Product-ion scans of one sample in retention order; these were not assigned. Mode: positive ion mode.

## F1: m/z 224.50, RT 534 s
peaks <- data.frame(mz = c(77.038, 79.054, 91.053, 93.070, 117.070, 120.083, 121.066, 130.032, 141.007, 145.100, 149.023, 159.064, 165.057, 177.128, 179.074, 193.089, 201.044, 203.142, 205.161, 206.167, 219.056, 220.182),
  intensity = c(27.2, 28.0, 31.3, 39.2, 18.1, 18.3, 17.2, 17.0, 23.6, 19.7, 64.2, 28.7, 36.1, 17.5, 23.3, 36.5, 24.6, 24.3, 100.0, 17.1, 36.7, 26.4))

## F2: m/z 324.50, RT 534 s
peaks <- data.frame(mz = c(73.028, 89.060, 112.896, 120.081, 133.087, 177.111, 197.100, 197.928, 198.089, 199.169, 203.058, 221.141, 241.102, 256.099, 283.110, 301.135, 302.099, 313.160, 316.187, 317.119, 318.198, 321.128),
  intensity = c(21.8, 100.0, 21.7, 42.7, 83.5, 36.5, 25.8, 31.5, 21.6, 32.5, 23.4, 47.4, 47.7, 35.8, 32.1, 90.3, 26.5, 51.6, 21.5, 33.0, 39.9, 32.0))

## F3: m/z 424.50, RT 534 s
peaks <- data.frame(mz = c(89.058, 120.080, 133.085, 177.112, 185.115, 221.082, 221.129, 295.099, 393.217, 399.261, 401.194, 401.691, 402.205, 404.231, 409.178, 410.192, 412.742, 413.237, 415.162, 415.248, 421.168, 421.243),
  intensity = c(54.6, 29.6, 100.0, 38.6, 27.8, 31.2, 46.8, 30.9, 38.5, 26.0, 64.0, 25.9, 47.9, 47.2, 46.4, 41.3, 30.5, 42.5, 44.5, 44.8, 32.8, 75.0))

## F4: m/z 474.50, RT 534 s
peaks <- data.frame(mz = c(89.058, 133.085, 147.065, 177.112, 207.028, 341.018, 342.021, 343.014, 429.090, 430.089, 431.086, 443.285, 445.118, 446.121, 447.117, 451.197, 453.218, 457.269, 459.284, 460.303, 465.273, 466.273),
  intensity = c(51.8, 78.7, 26.1, 30.5, 27.7, 88.5, 28.3, 27.8, 77.1, 36.3, 27.0, 66.4, 100.0, 37.7, 32.9, 30.0, 36.1, 40.0, 41.2, 35.2, 39.6, 33.6))

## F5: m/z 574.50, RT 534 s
peaks <- data.frame(mz = c(89.060, 133.086, 177.112, 542.285, 542.789, 543.299, 545.323, 547.340, 551.295, 552.302, 553.834, 554.338, 555.298, 560.333, 562.347, 562.853, 563.366, 564.358, 565.360, 567.352, 569.300, 572.831),
  intensity = c(29.6, 55.7, 32.1, 45.0, 22.9, 26.3, 34.0, 38.0, 24.3, 31.6, 61.9, 50.9, 23.7, 29.7, 58.1, 37.9, 29.7, 100.0, 33.3, 35.6, 42.9, 24.1))

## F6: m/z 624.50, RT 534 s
peaks <- data.frame(mz = c(133.086, 355.070, 356.069, 587.330, 591.361, 604.362, 604.722, 605.362, 606.348, 608.383, 609.383, 610.184, 610.371, 611.186, 611.307, 612.184, 612.357, 613.349, 614.360, 615.276, 615.370, 617.346),
  intensity = c(19.1, 44.8, 21.2, 17.6, 38.9, 41.7, 22.8, 23.2, 25.8, 100.0, 29.8, 52.5, 19.8, 39.4, 16.9, 37.4, 18.3, 37.5, 35.3, 21.2, 17.3, 20.5))

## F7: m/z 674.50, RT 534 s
peaks <- data.frame(mz = c(120.079, 133.084, 177.111, 253.117, 254.118, 382.170, 497.197, 610.745, 611.246, 611.745, 635.382, 652.407, 653.408, 654.261, 654.751, 657.362, 658.368, 663.266, 663.768, 664.269, 664.768, 669.309),
  intensity = c(76.8, 30.3, 20.6, 79.3, 15.8, 15.5, 21.1, 49.4, 49.7, 19.8, 28.2, 88.1, 35.6, 21.5, 22.5, 27.4, 17.2, 100.0, 80.7, 42.4, 15.7, 24.2))

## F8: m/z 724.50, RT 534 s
peaks <- data.frame(mz = c(89.058, 133.085, 177.111, 221.137, 265.164, 701.225, 701.395, 701.729, 702.390, 703.406, 710.426, 712.201, 713.336, 714.345, 714.435, 715.122, 715.350, 717.366, 718.370, 719.381, 720.386, 721.412),
  intensity = c(3.0, 8.3, 5.9, 2.1, 1.9, 2.4, 16.9, 1.5, 6.2, 2.7, 2.3, 1.5, 11.4, 4.7, 1.7, 1.5, 2.5, 100.0, 35.2, 24.5, 8.9, 2.7))

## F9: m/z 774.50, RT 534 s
peaks <- data.frame(mz = c(434.207, 752.472, 757.364, 758.369, 758.958, 759.368, 760.379, 761.394, 762.400, 763.404, 764.408, 765.424, 766.473, 769.470, 769.734, 769.980, 770.229, 770.480),
  intensity = c(2.8, 1.2, 19.1, 8.2, 1.2, 4.2, 1.4, 100.0, 38.3, 23.1, 7.1, 3.6, 1.3, 1.1, 1.4, 1.3, 1.6, 1.6))

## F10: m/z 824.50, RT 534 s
peaks <- data.frame(mz = c(797.493, 797.997, 798.496, 800.487, 801.393, 802.394, 803.393, 803.824, 804.400, 804.497, 806.492, 807.490, 807.995, 808.499, 808.832, 809.486, 811.505, 812.500, 816.489, 821.507, 822.490, 824.489),
  intensity = c(2.5, 2.8, 2.6, 2.9, 100.0, 39.9, 20.0, 2.7, 5.0, 3.8, 2.5, 4.6, 2.7, 5.7, 2.5, 3.0, 3.3, 2.5, 3.1, 5.1, 2.6, 8.7))

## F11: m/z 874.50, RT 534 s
peaks <- data.frame(mz = c(488.159, 675.232, 692.248, 693.247, 850.531, 855.514, 856.023, 856.525, 857.332, 858.338, 859.343, 862.532, 862.846, 863.218, 863.530, 868.514, 869.523, 870.515, 871.534, 872.209, 872.538, 872.876),
  intensity = c(6.1, 11.5, 17.2, 5.8, 8.5, 6.1, 5.8, 7.3, 100.0, 49.5, 19.4, 7.6, 6.7, 7.0, 6.9, 13.4, 9.3, 9.4, 5.8, 5.9, 7.7, 9.3))

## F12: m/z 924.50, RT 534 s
peaks <- data.frame(mz = c(900.562, 900.880, 904.482, 905.536, 906.068, 906.551, 909.216, 909.562, 909.895, 910.228, 910.556, 913.548, 914.541, 914.909, 915.232, 915.561, 916.559, 917.282, 918.546, 919.558, 919.897, 922.556),
  intensity = c(35.2, 39.7, 80.5, 100.0, 41.0, 38.7, 38.2, 45.6, 60.5, 47.4, 53.6, 37.7, 37.2, 64.2, 61.9, 88.7, 34.3, 45.2, 38.4, 50.0, 34.5, 36.2))

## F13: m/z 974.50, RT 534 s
peaks <- data.frame(mz = c(806.292, 946.923, 947.259, 947.590, 951.475, 951.916, 952.247, 952.559, 952.930, 953.572, 956.573, 956.926, 957.261, 957.559, 958.548, 960.574, 961.577, 964.442, 965.453, 965.547, 971.377, 972.379),
  intensity = c(8.1, 6.8, 6.0, 6.3, 11.2, 7.3, 15.1, 16.2, 7.2, 8.1, 6.3, 6.8, 7.3, 10.3, 6.1, 5.7, 7.0, 11.7, 5.7, 7.3, 100.0, 64.0))

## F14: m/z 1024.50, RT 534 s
peaks <- data.frame(mz = c(989.281, 989.613, 993.607, 1001.590, 1001.973, 1002.590, 1004.276, 1005.584, 1006.586, 1009.328, 1010.337, 1011.320, 1011.564, 1015.516, 1016.377, 1016.606, 1017.293, 1017.641, 1018.609, 1019.603, 1020.618, 1020.964),
  intensity = c(47.6, 31.4, 29.2, 38.6, 28.6, 49.2, 27.5, 31.0, 41.1, 85.9, 48.9, 45.3, 30.6, 30.6, 37.8, 45.4, 28.4, 28.9, 100.0, 78.6, 41.4, 38.5))

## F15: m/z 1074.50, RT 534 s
peaks <- data.frame(mz = c(1053.021, 1053.271, 1053.522, 1057.617, 1058.978, 1062.625, 1063.022, 1063.276, 1063.522, 1063.649, 1063.775, 1064.013, 1064.281, 1067.307, 1067.571, 1067.797, 1068.056, 1068.294, 1068.584, 1069.045, 1069.272, 1069.564),
  intensity = c(21.5, 31.8, 37.6, 15.5, 16.8, 68.8, 19.6, 42.7, 66.6, 18.3, 37.8, 36.2, 30.4, 25.9, 100.0, 28.5, 26.3, 14.6, 47.6, 17.2, 16.1, 32.8))

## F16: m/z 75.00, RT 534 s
peaks <- data.frame(mz = c(53.001, 53.036, 55.054, 56.050, 58.065, 58.866, 59.051, 60.046, 60.079, 61.027, 61.039, 63.996, 65.039, 69.045, 70.063, 72.080, 73.066),
  intensity = c(9.3, 5.3, 4.9, 7.1, 3.5, 1.3, 100.0, 11.7, 14.2, 11.2, 12.6, 2.6, 2.7, 26.7, 5.1, 9.0, 4.7))

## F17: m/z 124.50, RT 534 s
peaks <- data.frame(mz = c(53.039, 58.064, 59.049, 59.071, 61.037, 65.038, 70.063, 71.048, 72.080, 73.064, 77.036, 81.070, 91.051, 93.037, 108.078, 114.091, 116.068, 117.077, 118.085, 119.089, 121.029, 122.092),
  intensity = c(5.7, 79.4, 22.3, 33.8, 6.8, 15.9, 10.9, 6.3, 12.8, 15.8, 9.6, 9.0, 8.7, 11.1, 5.7, 7.7, 6.6, 7.0, 100.0, 5.7, 17.3, 11.3))

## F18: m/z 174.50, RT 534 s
peaks <- data.frame(mz = c(59.049, 70.064, 73.062, 77.038, 91.054, 105.067, 110.071, 118.075, 130.061, 135.042, 135.100, 142.078, 149.021, 155.084, 157.097, 161.098, 162.053, 162.111, 163.038, 163.120, 166.104, 170.092),
  intensity = c(18.4, 18.8, 20.0, 16.8, 20.1, 25.6, 17.6, 31.2, 21.4, 30.1, 23.3, 17.1, 42.2, 24.4, 16.8, 18.2, 21.4, 100.0, 29.6, 24.5, 17.1, 21.1))

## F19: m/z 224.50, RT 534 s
peaks <- data.frame(mz = c(77.039, 91.054, 93.071, 129.069, 130.032, 133.099, 141.008, 149.024, 159.068, 165.055, 177.056, 177.128, 179.071, 188.072, 193.087, 201.049, 205.161, 217.108, 219.060, 219.172, 220.184, 222.113),
  intensity = c(27.1, 27.9, 24.7, 17.3, 27.7, 16.4, 28.4, 82.1, 41.5, 39.3, 20.6, 17.3, 26.6, 21.3, 30.9, 22.9, 100.0, 20.1, 39.3, 18.0, 29.4, 19.9))

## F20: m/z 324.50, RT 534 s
peaks <- data.frame(mz = c(89.060, 120.081, 133.086, 177.112, 197.926, 199.166, 221.135, 241.092, 256.096, 279.149, 283.111, 297.158, 301.135, 302.103, 302.212, 303.135, 309.212, 313.150, 315.146, 317.113, 318.197, 321.128),
  intensity = c(77.1, 58.3, 100.0, 34.4, 38.5, 40.8, 29.3, 60.2, 40.1, 32.7, 58.8, 39.3, 95.6, 49.9, 30.2, 35.7, 51.7, 59.1, 33.5, 85.2, 43.3, 36.7))

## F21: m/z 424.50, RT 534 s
peaks <- data.frame(mz = c(89.058, 120.078, 133.084, 149.022, 177.112, 207.032, 341.017, 393.216, 399.257, 400.251, 401.196, 404.233, 405.216, 409.188, 412.747, 413.246, 414.208, 415.254, 419.249, 420.186, 421.177, 421.244),
  intensity = c(74.7, 32.9, 86.4, 28.6, 57.5, 31.8, 39.9, 28.8, 50.5, 49.7, 41.4, 52.8, 33.0, 55.9, 43.9, 53.4, 34.3, 44.9, 32.4, 60.3, 31.8, 100.0))

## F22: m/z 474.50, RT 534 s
peaks <- data.frame(mz = c(89.060, 133.086, 147.066, 221.086, 341.018, 342.023, 343.015, 429.091, 430.090, 443.288, 445.121, 446.131, 447.124, 452.187, 453.212, 457.267, 458.275, 459.280, 462.140, 463.261, 465.273, 467.229),
  intensity = c(45.5, 55.6, 30.1, 25.2, 100.0, 25.4, 29.1, 64.3, 26.0, 82.1, 85.2, 46.8, 27.7, 37.2, 43.4, 40.5, 33.7, 26.9, 28.7, 29.3, 45.1, 23.9))

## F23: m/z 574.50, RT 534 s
peaks <- data.frame(mz = c(89.059, 133.085, 177.112, 542.278, 542.785, 543.284, 545.319, 547.330, 550.794, 551.303, 553.832, 554.334, 560.331, 562.343, 562.846, 563.344, 564.298, 564.360, 565.361, 566.362, 567.345, 569.307),
  intensity = c(37.6, 56.5, 36.8, 47.3, 29.5, 31.3, 42.9, 33.5, 41.9, 28.3, 62.7, 32.3, 42.2, 91.7, 35.9, 30.0, 32.3, 100.0, 43.7, 33.3, 28.8, 53.1))

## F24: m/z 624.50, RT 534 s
peaks <- data.frame(mz = c(133.085, 221.084, 281.049, 355.065, 356.073, 587.324, 591.359, 592.365, 603.345, 604.039, 604.358, 606.355, 608.387, 609.386, 610.179, 611.185, 611.307, 612.184, 613.340, 614.361, 615.369, 620.370),
  intensity = c(23.0, 16.7, 13.9, 50.1, 16.2, 17.4, 33.0, 15.9, 14.2, 12.2, 68.9, 25.7, 100.0, 26.1, 85.0, 50.9, 13.5, 42.9, 43.9, 18.5, 11.9, 13.1))

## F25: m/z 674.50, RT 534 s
peaks <- data.frame(mz = c(120.079, 133.085, 177.109, 253.117, 254.121, 382.171, 497.200, 610.745, 611.246, 635.384, 636.387, 652.410, 653.413, 654.261, 654.414, 654.763, 657.365, 663.270, 663.769, 664.271, 664.772, 669.306),
  intensity = c(73.7, 28.0, 18.9, 76.1, 15.0, 13.0, 21.3, 42.1, 43.2, 27.9, 12.2, 70.4, 34.4, 14.7, 12.3, 15.4, 24.9, 100.0, 80.2, 35.8, 15.9, 20.8))

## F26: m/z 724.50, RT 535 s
peaks <- data.frame(mz = c(89.058, 133.086, 177.111, 221.137, 309.188, 701.223, 701.397, 702.391, 703.414, 704.226, 710.428, 713.336, 714.195, 714.343, 714.447, 715.103, 715.337, 717.366, 718.373, 719.383, 720.395, 721.399),
  intensity = c(3.2, 10.3, 8.4, 2.9, 2.1, 2.4, 19.8, 7.9, 3.6, 2.3, 2.3, 11.9, 2.6, 4.3, 2.5, 2.3, 2.6, 100.0, 38.3, 28.5, 10.6, 4.0))

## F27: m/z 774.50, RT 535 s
peaks <- data.frame(mz = c(434.204, 752.478, 757.365, 758.372, 758.974, 759.370, 760.364, 761.396, 761.800, 762.401, 763.407, 764.416, 765.416, 765.981, 766.449, 768.495, 769.476, 769.731, 769.981, 770.226, 770.480),
  intensity = c(3.3, 1.4, 19.2, 7.3, 1.2, 4.6, 1.3, 100.0, 1.1, 38.3, 24.1, 7.0, 3.0, 1.0, 2.1, 1.1, 1.1, 1.5, 2.5, 1.8, 1.3))

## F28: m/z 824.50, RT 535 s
peaks <- data.frame(mz = c(795.495, 797.748, 798.499, 800.493, 801.392, 802.396, 803.393, 803.503, 803.833, 804.404, 804.492, 806.479, 807.478, 807.982, 808.487, 812.497, 814.494, 816.493, 819.483, 821.507, 822.510, 824.493),
  intensity = c(2.2, 2.5, 2.1, 2.3, 100.0, 38.2, 17.3, 2.6, 2.6, 7.7, 2.7, 3.1, 3.2, 2.3, 4.6, 2.2, 2.4, 2.9, 3.0, 3.0, 2.9, 14.1))

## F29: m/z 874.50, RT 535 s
peaks <- data.frame(mz = c(488.160, 675.230, 692.247, 693.250, 850.534, 852.769, 853.516, 857.331, 857.528, 858.337, 859.330, 863.206, 863.540, 864.194, 864.526, 865.025, 868.474, 869.504, 871.527, 872.021, 872.536, 872.869),
  intensity = c(5.0, 7.1, 15.3, 6.7, 5.6, 5.4, 5.0, 100.0, 6.0, 48.6, 20.4, 6.1, 7.6, 5.2, 5.2, 5.2, 17.1, 9.6, 6.7, 5.4, 11.4, 7.6))

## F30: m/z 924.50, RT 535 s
peaks <- data.frame(mz = c(904.481, 905.495, 905.571, 906.510, 907.539, 909.562, 909.895, 910.241, 912.554, 913.068, 914.553, 914.895, 915.232, 915.572, 916.227, 917.275, 917.568, 918.272, 919.563, 921.049, 921.500, 922.520),
  intensity = c(73.6, 100.0, 39.3, 41.0, 44.3, 69.2, 55.2, 64.2, 36.6, 36.7, 52.8, 46.4, 43.9, 76.0, 40.5, 51.6, 39.9, 43.2, 38.1, 37.4, 47.7, 60.2))

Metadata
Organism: Homo sapiens
Instrument: TripleTOF 5600+
This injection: material: serum; clinical group: NASH with hepatocellular carcinoma; method: SWATH positive mode
Dataset: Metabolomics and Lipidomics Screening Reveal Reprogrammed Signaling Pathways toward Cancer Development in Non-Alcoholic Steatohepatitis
